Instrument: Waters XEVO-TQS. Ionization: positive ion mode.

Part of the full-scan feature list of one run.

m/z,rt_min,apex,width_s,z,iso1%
679.535,18.40,1.2e7,7,-,-
531.642,18.40,1.0e7,25,-,-
413.322,18.40,7.0e6,8,-,-
128.947,18.40,6.8e6,10,-,-
371.063,18.40,6.8e6,27,-,-
430.481,18.40,6.8e6,45,-,-
753.159,18.40,6.2e6,5,-,-
413.066,18.40,6.1e6,14,-,-
300.885,18.40,5.9e6,6,-,-
164.681,18.41,1.5e7,30,-,-
749.062,18.41,8.2e6,17,-,-
363.251,18.41,7.3e6,33,-,-
329.123,18.41,7.0e6,10,-,-
532.219,18.41,6.8e6,15,-,-
749.126,18.41,5.9e6,35,-,-
533.179,18.41,5.8e6,9,-,-
371.383,18.41,5.8e6,15,-,-
363.123,18.43,6.9e6,31,-,-
354.928,18.43,5.8e6,15,-,-
165.129,18.45,1.5e7,25,-,-
165.193,18.45,1.5e7,24,-,-
385.342,18.45,9.3e6,51,-,-
120.045,18.45,5.8e6,6,-,-
301.333,18.45,5.2e6,9,-,-
385.406,18.46,9.6e6,50,-,-
384.765,18.46,7.1e6,24,-,-
362.995,18.46,6.7e6,38,-,-
430.545,18.46,6.2e6,41,-,-
749.318,18.46,6.0e6,16,-,-
165.065,18.48,1.6e7,34,-,-
384.829,18.48,7.6e6,43,-,-
385.534,18.48,7.3e6,32,-,-
113.064,18.48,5.9e6,20,-,-
214.247,18.48,5.3e6,48,-,-
547.392,18.48,5.1e6,10,-,-
429.073,18.50,2.1e7,74,-,-
164.937,18.50,1.8e7,24,-,-
339.048,18.50,6.2e6,5,-,-
112.936,18.50,5.9e6,21,-,-
445.208,18.50,5.6e6,18,-,-
213.990,18.50,5.0e6,48,-,-
429.457,18.51,2.1e7,68,-,-
428.881,18.51,2.0e7,55,-,-
164.873,18.51,1.8e7,22,-,-
165.322,18.51,6.9e6,21,-,-
362.867,18.51,6.5e6,28,-,-
424.783,18.51,5.7e6,43,-,-
113.128,18.51,5.6e6,22,-,-
205.089,18.51,5.4e6,21,-,-
445.016,18.51,5.3e6,20,-,-
205.217,18.51,5.1e6,15,-,-
112.808,18.51,5.0e6,19,-,-
444.952,18.51,4.7e6,6,-,-
112.744,18.51,4.7e6,11,-,-
325.025,18.53,7.3e6,7,-,-
325.281,18.53,6.9e6,20,-,-
325.153,18.53,6.1e6,7,-,-
424.655,18.53,5.7e6,50,-,-
324.833,18.53,5.6e6,11,-,-
324.961,18.53,5.5e6,14,-,-
317.085,18.53,5.5e6,13,-,-
749.254,18.53,5.4e6,29,-,-
428.817,18.55,1.7e7,86,-,-
370.807,18.55,6.5e6,17,-,-
132.917,18.55,5.8e6,45,-,-
749.446,18.55,5.7e6,18,-,-
204.833,18.55,5.5e6,21,-,-
428.689,18.55,5.5e6,36,-,-
195.292,18.55,4.7e6,16,-,-
531.898,18.55,4.7e6,13,-,-
429.009,18.56,2.0e7,85,-,-
363.572,18.56,5.4e6,39,-,-
214.375,18.56,4.7e6,29,-,-
429.777,18.58,1.0e7,49,-,-
363.187,18.58,6.9e6,40,-,-
430.417,18.58,6.8e6,41,-,-
430.353,18.58,6.4e6,43,-,-
113.000,18.58,6.0e6,21,-,-
132.853,18.58,5.7e6,39,-,-
355.184,18.58,5.1e6,15,-,-
674.862,18.58,5.0e6,6,-,-
429.137,18.60,2.2e7,83,-,-
428.945,18.60,2.1e7,66,-,-
429.585,18.60,1.8e7,74,-,-
429.969,18.60,8.5e6,40,-,-
362.931,18.60,6.7e6,40,-,-
363.059,18.60,6.4e6,32,-,-
396.803,18.60,5.6e6,13,-,-
445.400,18.60,5.1e6,26,-,-
205.153,18.60,4.9e6,37,-,-
429.649,18.61,1.6e7,68,-,-
385.278,18.61,1.3e7,50,-,-
430.033,18.61,7.2e6,30,-,-
89.240,18.61,6.1e6,29,-,-
430.738,18.61,4.7e6,29,-,-
239.349,18.61,4.7e6,25,-,-
407.688,18.63,1.3e7,45,-,-
429.905,18.63,9.0e6,46,-,-
424.271,18.63,7.4e6,45,-,-
363.444,18.63,6.6e6,37,-,-
749.382,18.63,5.2e6,14,-,-
132.661,18.63,4.7e6,37,-,-
409.096,18.63,4.7e6,7,-,-
88.920,18.63,4.6e6,34,-,-
132.789,18.63,4.5e6,57,-,-
429.521,18.65,2.0e7,54,-,-
407.623,18.65,1.4e7,52,-,-
424.143,18.65,7.9e6,44,-,-
407.944,18.65,6.8e6,39,-,-
363.379,18.65,6.7e6,36,-,-
424.591,18.65,6.5e6,48,-,-
132.725,18.65,5.9e6,32,-,-
424.847,18.65,5.2e6,31,-,-
213.926,18.65,5.1e6,43,-,-
214.054,18.65,4.7e6,25,-,-
407.816,18.66,7.7e6,42,-,-
408.392,18.66,6.0e6,37,-,-
363.508,18.66,5.8e6,24,-,-
408.136,18.66,5.4e6,41,-,-
362.803,18.66,5.2e6,37,-,-
133.365,18.66,4.6e6,14,-,-
429.713,18.68,1.2e7,50,-,-
133.045,18.68,7.0e6,31,-,-
430.289,18.68,6.9e6,38,-,-
408.328,18.68,6.6e6,40,-,-
132.981,18.68,5.5e6,49,-,-
88.792,18.68,4.8e6,11,-,-
239.028,18.68,4.8e6,43,-,-
239.861,18.68,4.6e6,49,-,-
407.303,18.70,1.9e7,52,-,-
214.311,18.70,5.4e6,47,-,-
240.309,18.70,5.4e6,26,-,-
393.153,18.70,5.0e6,5,-,-
268.100,18.70,4.7e6,53,-,-
240.053,18.70,4.6e6,52,-,-
268.292,18.70,4.6e6,45,-,-
407.239,18.71,1.8e7,55,-,-
406.983,18.71,1.7e7,66,-,-
406.919,18.71,1.6e7,63,-,-
406.791,18.71,1.1e7,50,-,-
428.753,18.71,1.1e7,47,-,-
429.841,18.71,9.4e6,48,-,-
430.097,18.71,8.8e6,26,-,-
566.856,18.71,7.8e6,37,-,-
408.264,18.71,7.1e6,27,-,-
430.609,18.71,6.1e6,37,-,-
747.974,18.71,5.4e6,27,-,-
423.823,18.71,4.8e6,38,-,-
407.559,18.73,1.5e7,49,-,-
566.984,18.73,9.6e6,22,-,-
424.207,18.73,7.4e6,50,-,-
424.335,18.73,7.0e6,49,-,-
430.225,18.73,6.7e6,39,-,-
465.696,18.73,5.3e6,20,-,-
444.952,18.73,5.0e6,11,-,-
567.240,18.75,9.7e6,42,-,-
566.920,18.75,9.6e6,42,-,-
567.048,18.75,9.3e6,29,-,-
567.368,18.75,9.2e6,46,-,-
424.015,18.75,7.7e6,33,-,-
424.527,18.75,6.8e6,43,-,-
133.237,18.75,6.5e6,23,-,-
567.752,18.75,6.3e6,43,-,-
423.887,18.75,5.8e6,52,-,-
567.816,18.75,5.5e6,37,-,-
407.175,18.76,1.8e7,53,-,-
567.176,18.76,1.1e7,35,-,-
406.727,18.76,6.2e6,40,-,-
408.008,18.76,6.0e6,38,-,-
240.245,18.76,4.6e6,55,-,-
407.367,18.78,1.9e7,56,-,-
407.752,18.78,1.1e7,47,-,-
424.463,18.78,8.1e6,40,-,-
465.248,18.78,6.6e6,27,-,-
465.504,18.78,6.2e6,28,-,-
465.440,18.78,6.2e6,35,-,-
424.399,18.80,7.4e6,51,-,-
567.688,18.80,5.9e6,33,-,-
365.621,18.80,5.5e6,11,-,-
238.836,18.80,5.2e6,25,-,-
268.548,18.80,5.0e6,29,-,-
268.036,18.80,4.6e6,45,-,-
407.111,18.81,1.8e7,59,-,-
567.560,18.81,1.0e7,36,-,-
88.984,18.81,5.1e6,26,-,-
89.176,18.81,4.8e6,14,-,-
240.181,18.83,5.5e6,35,-,-
240.437,18.83,4.7e6,24,-,-
407.047,18.85,1.7e7,63,-,-
406.855,18.85,1.4e7,69,-,-
424.079,18.85,6.4e6,46,-,-
528.121,18.85,5.4e6,10,-,-
240.373,18.85,5.2e6,37,-,-
371.255,18.85,4.8e6,11,-,-
674.926,18.85,4.8e6,9,-,-
567.112,18.86,1.0e7,40,-,-
566.728,18.86,5.1e6,11,-,-
407.495,18.88,1.7e7,48,-,-
567.304,18.88,9.8e6,37,-,-
567.496,18.88,8.3e6,37,-,-
407.880,18.88,8.1e6,40,-,-
465.312,18.88,7.1e6,38,-,-
566.792,18.88,6.1e6,35,-,-
424.719,18.88,6.0e6,41,-,-
567.880,18.88,5.4e6,35,-,-
133.109,18.90,6.6e6,44,-,-
408.072,18.90,6.5e6,40,-,-
465.632,18.90,5.2e6,26,-,-
268.228,18.90,5.1e6,35,-,-
603.157,18.90,4.9e6,28,-,-
407.431,18.91,1.8e7,58,-,-
59.331,18.91,1.7e7,39,-,-
465.568,18.91,6.0e6,15,-,-
408.456,18.91,5.5e6,40,-,-
59.203,18.93,2.1e7,57,-,-
58.691,18.93,2.1e7,58,-,-
58.563,18.93,1.5e7,41,-,-
58.499,18.93,6.9e6,30,-,-
567.624,18.93,6.5e6,35,-,-
464.864,18.93,5.3e6,30,-,-
603.093,18.95,4.9e6,16,-,-
465.376,18.96,5.9e6,37,-,-
205.089,18.96,4.7e6,11,-,-
408.200,18.98,6.5e6,41,-,-
603.285,18.98,5.6e6,22,-,-
240.117,18.98,4.9e6,47,-,-
59.395,19.00,7.7e6,62,-,-
603.221,19.00,4.7e6,30,-,-
139.065,19.05,4.6e6,26,-,-
567.432,19.07,9.6e6,38,-,-
56.193,19.07,5.0e6,63,-,-
92.891,19.13,7.2e6,34,-,-
92.634,19.17,5.1e6,38,-,-
139.129,19.17,4.6e6,22,-,-
121.326,19.18,8.5e6,33,-,-
93.147,19.18,7.6e6,26,-,-
93.275,19.18,6.9e6,29,-,-
120.813,19.20,8.8e6,31,-,-
93.083,19.20,7.6e6,25,-,-
92.699,19.20,7.1e6,29,-,-
93.019,19.22,8.7e6,24,-,-
92.827,19.22,8.2e6,23,-,-
93.339,19.22,6.9e6,18,-,-
120.941,19.23,1.1e7,27,-,-
121.134,19.23,1.1e7,26,-,-
120.877,19.23,1.0e7,30,-,-
121.070,19.23,9.6e6,34,-,-
92.955,19.23,7.8e6,24,-,-
121.390,19.23,4.9e6,31,-,-
120.749,19.25,1.2e7,19,-,-
121.198,19.25,1.1e7,25,-,-
121.005,19.25,1.0e7,31,-,-
120.685,19.25,9.1e6,29,-,-
121.262,19.25,8.8e6,28,-,-
120.621,19.25,8.1e6,29,-,-
120.557,19.25,6.3e6,32,-,-
92.763,19.27,6.6e6,30,-,-
93.211,19.28,6.9e6,35,-,-
92.570,19.33,5.1e6,24,-,-
